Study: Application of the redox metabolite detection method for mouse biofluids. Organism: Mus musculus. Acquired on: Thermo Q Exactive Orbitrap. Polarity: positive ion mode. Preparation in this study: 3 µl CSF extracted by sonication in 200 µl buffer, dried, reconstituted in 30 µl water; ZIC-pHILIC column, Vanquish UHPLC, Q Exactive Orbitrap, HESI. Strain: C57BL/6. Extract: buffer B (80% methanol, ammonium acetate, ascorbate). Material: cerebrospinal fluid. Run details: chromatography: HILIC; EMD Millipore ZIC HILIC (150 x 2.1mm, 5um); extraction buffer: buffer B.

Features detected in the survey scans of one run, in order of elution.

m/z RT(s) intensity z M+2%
460.269 815 1.8e4 - -
211.952 815 1.7e4 - -
142.086 815 1.6e4 - -
98.984 818 3.6e4 - -
172.097 818 2.9e4 - -
223.063 818 2.7e4 - -
189.148 818 2.5e4 - -
118.068 818 2.3e4 - -
138.055 818 2.3e4 - -
146.165 820 2.5e4 - -
400.253 820 1.9e4 - -
203.143 820 1.8e4 - -
87.044 820 1.8e4 - -
182.024 820 1.7e4 - -
239.128 820 1.6e4 - -
316.188 822 5.0e4 - -
535.264 822 4.2e4 - -
465.376 822 3.3e4 - -
444.331 822 3.3e4 - -
156.077 822 2.5e4 - -
278.268 822 2.5e4 - -
115.123 822 2.4e4 - -
222.112 822 2.3e4 - -
226.097 822 1.9e4 - -
167.082 822 1.9e4 - -
256.175 822 1.8e4 - -
157.122 824 2.9e4 - -
247.226 824 2.2e4 - -
268.190 824 1.9e4 - -
539.163 824 1.7e4 - -
236.897 826 4.1e4 - -
125.038 826 4.1e4 - -
280.983 826 2.5e4 - -
180.044 826 2.4e4 - -
117.102 826 2.1e4 - -
131.107 826 1.5e4 - -
158.173 829 3.9e4 - -
250.051 829 3.6e4 - -
327.252 829 2.7e4 - -
277.179 829 2.2e4 - -
170.165 829 2.0e4 - -
304.937 829 1.8e4 - -
612.181 831 2.6e4 - -
322.909 831 2.4e4 - -
312.167 831 2.4e4 - -
439.220 831 2.2e4 - -
252.123 831 2.2e4 - -
140.143 831 2.2e4 - -
251.046 831 2.0e4 - -
129.066 831 1.8e4 - -
164.920 831 1.7e4 - -
117.139 831 1.5e4 - -
230.139 833 2.6e4 - -
261.946 833 2.0e4 - -
203.150 833 1.8e4 - -
180.102 835 1.9e4 - -
278.247 835 1.6e4 - -
98.984 837 3.3e4 - -
449.366 837 2.3e4 - -
236.164 837 1.8e4 - -
254.175 837 1.8e4 - -
140.971 837 1.7e4 - -
124.041 840 3.8e4 - -
327.077 840 2.8e4 - -
109.101 840 2.3e4 - -
212.164 840 2.2e4 - -
143.081 840 1.8e4 - -
196.133 840 1.7e4 - -
221.074 840 1.7e4 - -
155.081 840 1.5e4 - -
225.196 841 3.6e4 - -
189.148 841 2.6e4 - -
251.070 841 2.1e4 - -
278.268 841 2.0e4 - -
155.047 841 1.6e4 - -
422.337 841 1.5e4 - -
156.077 843 2.7e4 - -
213.185 843 1.8e4 - -
394.352 844 3.3e4 - -
358.200 844 2.3e4 - -
708.487 844 2.2e4 - -
209.075 846 4.1e4 - -
267.112 846 2.8e4 - -
266.078 846 2.6e4 - -
226.086 846 2.5e4 - -
521.381 846 2.4e4 - -
126.066 846 2.1e4 - -
208.133 846 2.1e4 - -
239.083 846 2.0e4 - -
293.174 846 2.0e4 - -
99.055 846 2.0e4 - -
112.076 846 1.9e4 - -
432.237 846 1.7e4 - -
169.095 847 8.6e4 - -
277.179 847 3.0e4 - -
156.102 847 2.7e4 - -
247.226 847 2.1e4 - -
185.092 847 1.8e4 - -
217.089 847 1.7e4 - -
275.164 847 1.7e4 - -
250.051 847 1.6e4 - -
250.891 847 1.6e4 - -
129.102 849 6.1e4 - -
199.091 849 5.0e4 - -
84.081 849 4.4e4 - -
154.123 849 4.2e4 - -
170.165 849 3.0e4 - -
331.016 849 2.1e4 - -
297.040 849 2.0e4 - -
221.138 849 1.9e4 - -
194.154 849 1.9e4 - -
84.044 849 1.9e4 - -
112.039 849 1.8e4 - -
363.046 849 1.8e4 - -
174.112 849 1.6e4 - -
231.069 850 5.3e4 - -
177.109 850 3.6e4 - -
449.366 850 3.3e4 - -
249.067 850 3.1e4 - -
225.052 850 2.7e4 - -
380.337 850 2.6e4 - -
126.091 850 2.1e4 - -
308.279 850 2.0e4 - -
362.210 850 2.0e4 - -
140.143 850 1.8e4 - -
588.446 850 1.6e4 - -
125.038 852 4.1e4 - -
171.959 852 2.0e4 - -
240.096 853 2.0e4 - -
476.321 853 1.9e4 - -
252.123 855 3.1e4 - -
166.064 855 2.5e4 - -
759.220 855 2.4e4 - -
145.122 855 2.1e4 - -
116.002 855 2.0e4 - -
119.040 855 1.8e4 - -
556.440 855 1.8e4 - -
115.075 856 2.0e4 - -
137.116 856 2.0e4 - -
217.107 856 1.9e4 - -
224.083 856 1.5e4 - -
355.154 858 3.8e4 - -
526.431 858 3.2e4 - -
261.120 858 3.0e4 - -
570.456 858 2.8e4 - -
368.424 858 2.6e4 - -
457.157 858 2.6e4 - -
300.201 858 2.3e4 - -
200.128 858 2.1e4 - -
358.979 858 2.1e4 - -
200.201 858 2.0e4 - -
400.253 858 1.9e4 - -
172.141 858 1.6e4 - -
284.149 858 1.6e4 - -
577.412 858 1.6e4 - -
122.060 859 3.0e4 - -
424.363 859 2.8e4 - -
472.339 859 2.8e4 - -
100.039 859 2.8e4 - -
305.268 859 2.7e4 - -
261.946 859 2.5e4 - -
196.133 859 2.2e4 - -
174.124 859 1.9e4 - -
182.024 859 1.7e4 - -
202.068 859 1.7e4 - -
137.071 861 3.0e4 - -
180.044 861 2.7e4 - -
254.175 861 2.1e4 - -
191.128 861 1.8e4 - -
155.154 861 1.6e4 - -
133.101 861 1.6e4 - -
280.104 862 3.0e4 - -
237.169 862 2.5e4 - -
137.025 862 1.6e4 - -
164.107 864 1.9e4 - -
438.840 864 1.8e4 - -
304.936 865 2.5e4 - -
118.050 865 1.9e4 - -
344.891 865 1.8e4 - -
129.091 865 1.7e4 - -
322.909 868 2.6e4 - -
167.081 868 2.3e4 - -
273.253 868 2.1e4 - -
152.118 868 1.9e4 - -
188.941 868 1.8e4 - -
346.981 868 1.8e4 - -
241.191 868 1.6e4 - -
268.104 870 3.4e4 - -
124.112 870 2.6e4 - -
304.299 870 2.1e4 - -
294.206 870 2.1e4 - -
211.952 870 1.6e4 - -
202.933 870 1.6e4 - -
122.006 871 6.5e4 - -
103.131 871 2.7e4 - -
170.925 871 2.6e4 - -
140.107 871 2.5e4 - -
168.138 871 2.5e4 - -
512.415 871 2.3e4 - -
159.065 871 2.3e4 - -
